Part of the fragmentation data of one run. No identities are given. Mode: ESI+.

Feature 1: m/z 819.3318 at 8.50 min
819.341, 100; 597.249, 37; 763.274, 13; 235.097, 9; 393.130, 8; 735.290, 4; 465.183, 4; 377.275, 3; 205.119, 3; 801.543, 3; 429.314, 2; 407.147, 1; 151.038, 1; 330.237, 1; 184.073, 1; 679.276, 1.

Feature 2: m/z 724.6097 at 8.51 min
427.341, 100; 409.330, 50; 353.301, 12; 280.266, 11; 707.526, 7; 263.236, 7; 377.264, 6; 409.359, 5; 335.298, 4; 445.342, 3; 317.280, 3; 167.139, 2; 409.286, 2; 427.388, 2; 97.066, 2; 83.086, 2; 81.074, 2; 245.229, 2; 137.133, 2; 139.112, 2; 303.203, 2; 170.157, 2.

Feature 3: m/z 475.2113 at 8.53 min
391.112, 100; 195.033, 77; 433.161, 56; 391.130, 22; 325.145, 15; 249.184, 13; 219.175, 13; 191.176, 12; 93.069, 8; 161.130, 7; 219.064, 4; 165.018, 4; 96.091, 3.

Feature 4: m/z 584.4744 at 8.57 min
584.467, 100; 371.226, 54; 567.444, 29; 133.086, 29; 89.060, 25; 177.112, 13; 221.136, 5; 549.404, 5; 197.229, 5; 45.038, 4; 327.200, 3; 565.681, 3; 283.174, 3; 181.087, 3; 87.043, 2; 268.273, 2; 303.249, 2; 239.144, 2; 549.328, 2; 265.165, 2; 93.073, 2; 71.087, 1.

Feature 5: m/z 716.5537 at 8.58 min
133.088, 100; 699.505, 98; 437.356, 93; 699.533, 92; 89.061, 81; 437.258, 52; 503.295, 44; 177.116, 40; 197.227, 31; 339.296, 27; 325.264, 27; 699.051, 26; 117.091, 21; 83.086, 18; 271.205, 16; 149.131, 12; 147.119, 12; 141.168, 12; 97.098, 10; 167.069, 6; 95.084, 5.

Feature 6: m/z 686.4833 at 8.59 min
668.603, 100; 386.345, 76; 668.624, 67; 407.300, 35; 401.343, 34; 633.488, 32; 651.477, 27; 403.358, 26; 387.339, 25; 385.335, 25; 668.494, 22; 633.522, 22; 633.565, 22; 632.506, 22; 384.316, 19; 615.487, 16; 327.289, 16; 303.238, 15; 384.333, 15; 402.351, 13; 387.362, 13; 209.113, 12.

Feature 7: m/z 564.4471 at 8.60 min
529.407, 100; 437.360, 23; 455.369, 21; 381.335, 16; 363.330, 9; 511.405, 8; 345.313, 4; 135.119, 3; 81.073, 2; 95.086, 2; 327.303, 2; 317.330, 2; 335.335, 1; 97.101, 1; 111.120, 1; 93.070, 1; 177.169, 1; 209.192, 1; 123.117, 1; 121.101, 1; 546.481, 1; 149.133, 1.

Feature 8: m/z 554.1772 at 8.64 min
355.070, 100; 371.102, 62; 281.051, 42; 266.998, 35; 223.064, 33; 207.033, 22; 73.048, 11; 341.021, 7; 265.023, 6; 297.083, 5; 429.090, 4; 519.142, 3; 445.126, 2; 225.046, 2; 299.065, 1; 80.051, 1; 149.042, 1; 371.145, 1.

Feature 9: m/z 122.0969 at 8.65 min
122.095, 100; 79.054, 57; 77.039, 41; 106.065, 36; 107.072, 21; 120.080, 16; 65.040, 10; 81.070, 9; 80.047, 6; 78.035, 6; 53.039, 6; 105.060, 5; 66.047, 4; 51.026, 4; 93.056, 4; 94.064, 3; 42.044, 3; 41.048, 3; 41.040, 3; 91.053, 2; 92.054, 2; 93.067, 1.

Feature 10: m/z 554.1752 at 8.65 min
355.069, 100; 371.102, 76; 281.051, 40; 223.064, 39; 266.999, 38; 207.031, 21; 73.047, 11; 297.085, 7; 341.024, 6; 445.129, 4; 519.365, 4; 503.098, 3; 285.009, 2; 248.990, 2; 519.136, 2; 163.075, 2; 147.068, 2; 250.966, 2; 265.024, 2; 554.179, 2; 149.053, 2; 80.050, 1.

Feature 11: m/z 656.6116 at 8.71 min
569.436, 100; 615.436, 54; 347.328, 51; 639.421, 48; 587.429, 19; 256.258, 17; 183.094, 16; 111.113, 16; 219.170, 16; 365.333, 15; 201.114, 15; 401.216, 14; 279.229, 13; 401.364, 13; 603.440, 13; 603.488, 13; 583.350, 11; 401.379, 10; 570.426, 9; 314.179, 9; 123.114, 8; 227.194, 8.

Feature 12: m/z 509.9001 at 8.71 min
256.261, 100; 145.062, 16; 163.074, 15; 254.243, 8; 107.051, 7; 181.085, 6; 133.077, 4; 119.048, 4; 91.057, 3; 159.085, 3; 102.090, 2; 80.052, 2; 307.118, 2; 119.083, 1.

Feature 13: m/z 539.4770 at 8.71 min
256.262, 100; 284.293, 43; 257.271, 40; 283.284, 24; 258.270, 20; 411.856, 14; 282.280, 12; 267.256, 8; 266.260, 7; 411.356, 6; 521.398, 5; 83.089, 5; 88.077, 4; 69.073, 4; 139.109, 3; 342.316, 3; 312.189, 3; 412.346, 3; 248.265, 3; 539.478, 3; 150.143, 2; 133.101, 2.

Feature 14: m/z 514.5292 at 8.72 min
258.270, 100; 257.267, 85; 259.273, 33; 256.264, 17; 88.077, 2; 103.096, 1.

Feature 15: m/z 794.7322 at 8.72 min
539.478, 100; 567.445, 62; 539.981, 49; 256.263, 49; 411.852, 29; 278.248, 21; 337.349, 15; 257.266, 13; 365.342, 11; 538.969, 11; 597.418, 10; 283.277, 9; 347.333, 8; 279.242, 7; 279.258, 7; 312.174, 6; 412.365, 6; 410.848, 6; 568.434, 5; 385.226, 4; 597.445, 4; 579.439, 4.

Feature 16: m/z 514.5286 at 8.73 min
258.269, 100; 257.266, 81; 256.263, 63; 259.272, 29; 88.076, 5; 102.092, 3; 116.107, 2; 74.061, 1; 497.388, 1; 57.072, 1.

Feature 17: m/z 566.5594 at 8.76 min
284.286, 100; 283.284, 48; 285.289, 41; 282.280, 19; 266.255, 15; 267.260, 14; 248.244, 12; 249.247, 11; 265.254, 7; 247.245, 6; 268.264, 5; 83.086, 5; 135.118, 5; 136.121, 4; 97.102, 4; 250.254, 4; 69.072, 4; 98.106, 4; 114.093, 4; 95.086, 3; 150.136, 3; 111.119, 3.

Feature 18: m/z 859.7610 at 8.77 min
437.862, 100; 338.200, 97; 578.496, 97; 450.872, 95; 339.206, 91; 591.509, 77; 592.011, 65; 282.282, 55; 619.475, 33; 450.380, 24; 309.238, 20; 579.029, 18; 451.371, 14; 340.216, 14; 593.442, 14; 578.001, 14; 296.726, 13; 256.262, 12; 450.904, 12; 238.221, 12; 396.390, 11; 313.192, 10.

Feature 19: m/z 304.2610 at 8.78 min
304.261, 100; 91.054, 26.

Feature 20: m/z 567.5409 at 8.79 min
284.286, 100; 283.284, 77; 285.288, 59; 286.293, 25; 282.284, 16; 268.260, 14; 248.249, 13; 250.251, 12; 249.252, 12; 266.256, 11; 165.162, 9; 267.260, 9; 97.103, 8; 111.118, 7; 96.087, 7; 95.087, 7; 247.247, 7; 130.112, 6; 225.213, 6; 144.137, 5; 69.073, 5; 121.101, 4.

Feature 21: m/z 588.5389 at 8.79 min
305.264, 100; 306.267, 76; 304.260, 51; 307.274, 13; 285.286, 13; 307.294, 10; 306.247, 7; 496.442, 4; 307.261, 3.

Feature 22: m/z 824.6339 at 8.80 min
282.278, 100; 465.331, 47; 265.253, 12; 543.363, 12; 279.154, 7; 543.350, 5; 405.316, 5; 433.311, 4; 525.342, 4; 543.396, 3; 483.328, 3; 447.350, 3; 247.239, 3; 247.247, 3; 177.162, 2; 173.095, 2; 163.148, 2; 97.102, 2; 447.325, 2; 437.344, 2; 387.299, 2; 149.130, 2.

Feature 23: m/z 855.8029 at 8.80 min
574.535, 100; 575.034, 44; 433.897, 42; 434.404, 13; 293.261, 9; 556.444, 6; 453.339, 5; 442.905, 5; 574.459, 4; 293.772, 3; 574.481, 3; 405.311, 3; 575.386, 3; 395.393, 2; 282.287, 2; 538.444, 2; 453.374, 2; 111.081, 2; 442.916, 2; 572.729, 1; 282.268, 1.

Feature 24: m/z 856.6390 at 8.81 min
453.330, 100; 575.029, 86; 575.535, 80; 435.324, 79; 282.281, 76; 574.533, 64; 434.398, 61; 395.388, 58; 434.897, 58; 407.329, 57; 575.376, 48; 575.046, 36; 413.392, 34; 433.895, 32; 389.318, 28; 151.111, 26; 293.766, 23; 425.347, 23; 293.262, 22; 339.281, 21; 359.361, 19; 413.418, 16.

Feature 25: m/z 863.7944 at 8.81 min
441.889, 100; 301.252, 44; 582.517, 28; 442.382, 19; 582.539, 17; 583.023, 15; 575.531, 14; 723.155, 12; 434.406, 12; 442.401, 8; 301.755, 8; 302.761, 7; 293.751, 7; 443.413, 5; 434.897, 5; 294.259, 4; 159.116, 2; 574.512, 2; 435.316, 2.

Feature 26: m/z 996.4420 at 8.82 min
574.536, 100; 575.032, 56; 979.682, 14; 715.501, 10; 434.397, 10; 433.921, 6; 715.183, 5; 715.402, 5; 433.887, 5; 433.898, 4; 961.717, 4; 293.262, 4; 575.074, 3; 442.898, 3.

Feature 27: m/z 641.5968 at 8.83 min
360.326, 100; 318.277, 56; 276.230, 31; 94.063, 2; 324.282, 1.

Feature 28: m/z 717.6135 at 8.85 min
681.587, 100; 663.579, 58; 717.603, 43; 699.597, 36; 384.321, 33; 401.347, 22; 417.346, 20; 382.307, 9; 400.321, 7; 399.329, 7; 372.315, 6; 105.072, 5; 555.448, 4; 681.638, 3; 372.332, 3; 539.438, 3; 700.608, 2; 122.098, 2; 337.288, 2; 355.309, 2; 682.591, 2; 682.619, 2.

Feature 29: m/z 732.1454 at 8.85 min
339.210, 100; 450.872, 95; 697.462, 78; 282.283, 78; 338.211, 67; 592.012, 56; 451.382, 32; 679.588, 26; 339.235, 24; 591.519, 24; 184.025, 20; 715.432, 18; 417.362, 13; 384.336, 13; 372.325, 13; 87.047, 12; 340.214, 12; 697.594, 9; 451.305, 7; 451.367, 7; 433.343, 7; 135.118, 4.

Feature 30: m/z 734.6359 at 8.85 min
681.591, 100; 717.617, 57; 663.579, 25; 384.323, 20; 417.348, 18; 699.607, 17; 401.351, 15; 382.323, 8; 399.351, 6; 372.328, 5; 400.313, 5; 399.335, 4; 372.309, 3; 700.581, 2; 699.569, 2; 699.658, 2; 663.547, 2; 451.374, 2; 400.328, 2; 117.072, 2; 367.307, 2; 131.085, 2.

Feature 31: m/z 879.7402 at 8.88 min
580.460, 100; 282.277, 39; 327.251, 38; 579.449, 32; 633.369, 29; 681.592, 22; 328.259, 14; 598.358, 13; 633.418, 11; 384.330, 10; 579.475, 10; 282.291, 5; 579.500, 5; 384.308, 4; 598.328, 4; 253.210, 3; 95.086, 3; 599.467, 3; 107.087, 1.

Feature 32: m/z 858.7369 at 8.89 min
415.414, 100; 379.393, 79; 577.461, 29; 397.403, 20; 361.383, 15; 97.103, 6; 111.118, 5; 125.132, 4; 137.130, 3; 349.360, 3; 139.149, 3; 95.085, 2; 123.116, 2; 153.165, 2; 109.102, 2; 83.087, 2; 71.053, 2; 81.072, 1; 151.146, 1; 69.071, 1; 380.394, 1; 599.469, 1.

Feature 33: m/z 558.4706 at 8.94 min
540.451, 100; 522.458, 80; 558.468, 63; 264.267, 50; 540.471, 44; 282.279, 33; 523.388, 27; 504.429, 22; 282.205, 14; 540.498, 12; 523.468, 11; 501.211, 11; 264.198, 11; 240.195, 10; 402.212, 10; 300.289, 9; 285.135, 8; 265.245, 8; 149.134, 8; 93.074, 8; 241.180, 8; 115.075, 7.

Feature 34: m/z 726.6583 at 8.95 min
427.377, 100; 282.278, 13; 409.367, 13; 335.333, 6; 690.551, 6; 287.200, 6; 353.345, 5; 445.364, 3; 283.285, 3; 317.324, 3; 427.309, 3; 348.316, 2; 335.309, 2; 445.302, 2; 137.138, 2; 409.315, 2; 691.478, 2; 690.594, 2; 109.102, 2; 347.314, 2; 143.103, 2; 313.303, 2.

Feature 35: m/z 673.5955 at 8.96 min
637.591, 100; 356.298, 76; 637.556, 64; 655.571, 62; 673.587, 58; 355.309, 39; 373.324, 38; 355.291, 37; 282.276, 33; 181.082, 31; 247.256, 28; 583.539, 28; 613.390, 27; 283.283, 18; 392.282, 18; 117.074, 17; 133.067, 15; 401.349, 14; 392.257, 14; 384.319, 14; 384.336, 14; 356.323, 14.

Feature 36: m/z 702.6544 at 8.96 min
666.599, 100; 385.328, 33; 384.327, 29; 402.356, 21; 667.602, 20; 401.350, 18; 684.605, 11; 386.340, 9; 105.071, 5; 684.626, 5; 685.623, 4; 421.339, 3; 356.301, 3; 282.275, 3; 355.310, 3; 201.162, 3; 403.378, 3; 131.085, 2; 421.293, 2; 421.317, 2; 421.219, 2; 667.652, 2.

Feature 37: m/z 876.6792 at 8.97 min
859.646, 100; 269.208, 66; 251.200, 65; 537.415, 46; 181.157, 33; 823.632, 33; 841.647, 31; 876.676, 27; 841.607, 27; 555.422, 22; 287.220, 17; 282.282, 16; 805.612, 15; 223.205, 13; 233.189, 13; 185.119, 11; 595.411, 9; 595.451, 9; 519.396, 9; 283.301, 8; 595.338, 7; 183.138, 7.

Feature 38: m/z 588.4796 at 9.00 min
570.467, 100; 588.475, 57; 552.463, 33; 282.284, 24; 264.265, 13; 534.449, 12; 300.286, 9; 553.454, 9; 308.291, 8; 552.503, 6; 189.163, 6; 305.270, 6; 247.239, 5; 207.175, 4; 265.258, 4; 95.086, 4; 294.211, 4; 253.181, 4; 225.189, 3; 571.394, 3; 121.099, 3; 312.219, 3.

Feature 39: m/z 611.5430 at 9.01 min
330.276, 100; 576.431, 12; 304.258, 12; 280.239, 10; 279.241, 10; 356.078, 10; 355.073, 8; 263.243, 6; 133.065, 6; 357.078, 5; 558.423, 5; 297.258, 5; 281.259, 5; 425.333, 4; 179.139, 4; 81.073, 4; 163.159, 4; 95.088, 3; 593.446, 3; 245.229, 3; 128.110, 3; 111.117, 3.

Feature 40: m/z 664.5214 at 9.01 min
611.464, 100; 629.469, 60; 449.437, 41; 467.444, 34; 389.377, 29; 308.292, 29; 485.452, 25; 277.221, 22; 291.266, 20; 413.408, 18; 485.471, 14; 431.417, 12; 351.255, 12; 423.415, 11; 282.299, 11; 291.282, 10; 151.106, 9; 437.453, 9; 335.262, 9; 664.529, 8; 81.072, 8; 308.316, 8.

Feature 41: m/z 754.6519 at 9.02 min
455.374, 100; 437.361, 39; 282.281, 30; 473.400, 13; 737.579, 11; 381.341, 10; 438.361, 6; 701.507, 4; 736.582, 3; 363.332, 3; 135.117, 2; 719.507, 2; 265.241, 2; 109.108, 1; 736.517, 1.

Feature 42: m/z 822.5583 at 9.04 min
625.466, 100; 337.347, 64; 607.455, 24; 365.346, 22; 509.387, 14; 225.112, 14; 383.356, 8; 337.322, 8; 99.081, 7; 319.342, 7; 562.551, 7; 137.135, 4; 805.553, 4; 769.509, 4; 507.406, 4; 347.332, 3; 787.574, 3; 295.266, 3; 643.493, 3; 626.467, 3; 207.217, 3; 243.117, 3.

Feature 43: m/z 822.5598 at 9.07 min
625.467, 100; 337.345, 40; 365.343, 29; 607.460, 20; 225.109, 14; 509.388, 13; 243.123, 10; 383.351, 6; 99.080, 5; 270.276, 5; 137.134, 5; 347.327, 4; 805.549, 4; 769.503, 4; 295.268, 4; 643.471, 4; 397.326, 3; 562.558, 3; 207.202, 3; 127.037, 2; 109.101, 2; 643.453, 2.

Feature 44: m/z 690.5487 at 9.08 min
204.087, 100; 126.054, 30; 168.065, 18; 138.054, 17; 186.075, 11; 487.469, 8; 433.447, 6; 144.069, 6; 673.467, 5; 409.322, 5; 84.045, 5; 409.201, 4; 630.365, 4; 487.448, 3; 672.445, 3; 487.486, 2; 395.184, 2; 106.074, 2; 595.477, 1.

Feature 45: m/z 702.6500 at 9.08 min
666.600, 100; 667.613, 36; 385.330, 30; 384.328, 21; 401.351, 20; 402.356, 18; 684.593, 9; 386.341, 9; 355.302, 7; 684.621, 6; 685.632, 5; 667.672, 4; 356.305, 3; 403.371, 3; 395.181, 3; 117.071, 2; 131.084, 2; 105.071, 2; 384.363, 2; 146.107, 2; 631.491, 2; 123.122, 1.

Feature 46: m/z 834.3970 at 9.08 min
834.388, 100; 557.207, 69; 785.341, 53; 767.331, 22; 785.312, 12; 702.646, 10; 384.331, 10; 319.220, 6; 497.325, 6; 335.229, 6; 666.606, 6; 193.128, 6; 385.341, 5; 445.101, 5; 445.123, 5; 767.359, 5; 185.119, 4; 613.386, 4; 547.369, 4; 817.574, 3; 237.185, 3; 279.194, 3.

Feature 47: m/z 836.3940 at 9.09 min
836.384, 100; 787.342, 60; 559.206, 46; 769.340, 17; 801.579, 10; 721.600, 9; 721.563, 7; 293.013, 6; 769.307, 6; 193.123, 5; 751.312, 5; 505.351, 5; 305.209, 4; 783.549, 4; 765.559, 4; 497.326, 3; 491.377, 3; 447.109, 3; 547.377, 3; 153.092, 3; 833.816, 3; 515.319, 2.

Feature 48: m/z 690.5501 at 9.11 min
204.087, 100; 126.055, 41; 186.077, 13; 168.063, 13; 138.054, 9; 487.472, 9; 655.510, 8; 395.180, 5; 654.621, 4; 109.102, 4; 84.046, 4; 672.497, 3; 144.066, 3; 355.067, 2; 184.071, 2; 177.052, 2; 269.116, 1; 133.101, 1.

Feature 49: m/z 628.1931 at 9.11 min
355.072, 100; 371.102, 62; 267.001, 31; 281.051, 29; 223.064, 26; 341.017, 17; 429.087, 15; 445.123, 14; 207.030, 12; 73.049, 8; 297.084, 8; 628.189, 3; 593.159, 3; 371.058, 3; 353.957, 3; 147.065, 3; 149.047, 2; 593.456, 2; 356.080, 2; 265.015, 2; 324.979, 2; 339.057, 1.

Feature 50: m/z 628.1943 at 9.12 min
355.070, 100; 371.102, 66; 267.000, 36; 223.064, 29; 281.049, 28; 341.018, 25; 445.121, 14; 429.089, 13; 207.033, 11; 73.048, 11; 297.082, 7; 147.065, 3; 628.185, 3; 265.028, 3; 149.046, 2; 285.010, 2; 369.968, 2; 339.039, 2; 324.986, 2; 415.031, 2; 299.061, 1; 266.161, 1.

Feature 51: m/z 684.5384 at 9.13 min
631.491, 100; 531.408, 62; 491.383, 51; 649.510, 38; 613.465, 37; 666.585, 35; 491.364, 33; 369.278, 23; 267.000, 22; 337.273, 22; 648.656, 21; 631.454, 19; 531.388, 17; 207.031, 17; 649.473, 17; 393.341, 15; 385.331, 12; 684.532, 12; 355.079, 11; 613.511, 11; 229.144, 9; 402.349, 9.

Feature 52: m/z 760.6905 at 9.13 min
665.589, 100; 701.633, 45; 384.329, 39; 701.610, 31; 683.613, 20; 401.352, 13; 743.523, 13; 683.589, 12; 742.543, 10; 742.490, 10; 725.512, 10; 707.566, 9; 343.308, 9; 401.344, 7; 387.251, 7; 701.555, 3; 355.299, 2; 267.149, 2; 173.141, 2; 163.117, 2.

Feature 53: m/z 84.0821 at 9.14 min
42.036, 100; 41.042, 35; 43.057, 13; 57.934, 6; 41.056, 5; 41.911, 4; 68.049, 3; 43.067, 2; 53.008, 1; 42.066, 1.

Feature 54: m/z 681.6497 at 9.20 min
645.625, 100; 681.643, 42; 381.383, 35; 663.633, 28; 364.356, 7; 100.112, 5; 646.634, 1.

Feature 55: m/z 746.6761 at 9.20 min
665.594, 100; 723.598, 54; 701.613, 49; 384.324, 37; 401.352, 30; 683.600, 21; 746.668, 8; 355.298, 3; 701.574, 2; 666.604, 2; 367.297, 2; 663.484, 2; 131.086, 1; 647.576, 1.

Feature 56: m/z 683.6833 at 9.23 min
647.633, 100; 665.630, 39; 382.387, 22; 383.391, 16; 384.326, 14; 381.384, 11; 401.353, 9; 365.361, 6; 366.363, 4; 100.113, 4; 645.629, 4; 364.357, 3; 355.299, 2; 101.116, 1; 646.625, 1; 648.637, 1; 666.597, 1.

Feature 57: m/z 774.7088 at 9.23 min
774.703, 100; 665.599, 71; 701.619, 51; 74.097, 31; 683.610, 25; 647.625, 19; 384.328, 17; 382.386, 17; 401.351, 16; 381.377, 12; 383.391, 10; 365.365, 7; 756.569, 4; 100.112, 3; 355.289, 2; 366.370, 2; 756.516, 2; 738.602, 2; 383.413, 2; 680.452, 2; 117.139, 2; 647.676, 2.

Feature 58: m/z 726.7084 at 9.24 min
645.627, 100; 681.650, 75; 663.637, 28; 381.383, 27; 364.358, 7; 663.603, 3; 627.615, 3; 100.113, 3; 682.658, 2; 708.581, 2; 672.570, 1; 708.511, 1.

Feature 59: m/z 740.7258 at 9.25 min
645.632, 100; 681.649, 75; 663.633, 33; 381.384, 27; 364.359, 8; 726.578, 4; 381.361, 4; 646.624, 3; 441.401, 3; 726.619, 3; 726.636, 2; 100.113, 2; 705.522, 2; 704.593, 1; 627.641, 1; 681.705, 1; 117.138, 1; 723.537, 1; 738.265, 1; 645.705, 1.

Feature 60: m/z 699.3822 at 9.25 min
663.580, 100; 411.361, 60; 384.317, 39; 401.348, 33; 681.601, 26; 399.331, 19; 681.569, 18; 663.533, 15; 119.082, 10; 681.490, 9; 417.343, 7; 382.283, 7; 382.314, 7; 681.462, 6; 681.643, 6; 143.096, 6; 253.160, 6; 353.279, 6; 384.354, 2.

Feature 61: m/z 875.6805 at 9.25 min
681.647, 100; 645.635, 98; 645.609, 38; 681.684, 34; 663.627, 32; 381.380, 29; 875.676, 29; 195.034, 21; 681.616, 11; 822.611, 9; 663.646, 6; 663.678, 6; 858.607, 3; 116.969, 2.

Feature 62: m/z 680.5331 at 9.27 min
645.628, 100; 381.383, 27; 663.640, 25; 663.500, 18; 364.357, 8; 447.355, 7; 217.155, 6; 419.365, 6; 564.433, 5; 645.468, 4; 680.534, 3; 100.111, 3; 330.237, 2; 645.496, 2; 86.097, 2; 662.617, 2; 465.379, 2; 546.430, 2; 644.637, 2; 627.471, 2; 627.447, 1; 662.553, 1.

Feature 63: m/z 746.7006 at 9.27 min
665.595, 100; 384.326, 48; 701.617, 41; 401.353, 29; 683.610, 20; 355.300, 7; 367.297, 3; 131.086, 2; 105.070, 2; 666.601, 2; 117.071, 2; 353.284, 2; 187.150, 1; 145.101, 1.

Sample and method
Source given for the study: unidentified soil organisms
Instrument: TripleTOF 5600
Method: positive mode, TripleTOF 5600
Material: soil
Study: Nitrogen deposition soil samples
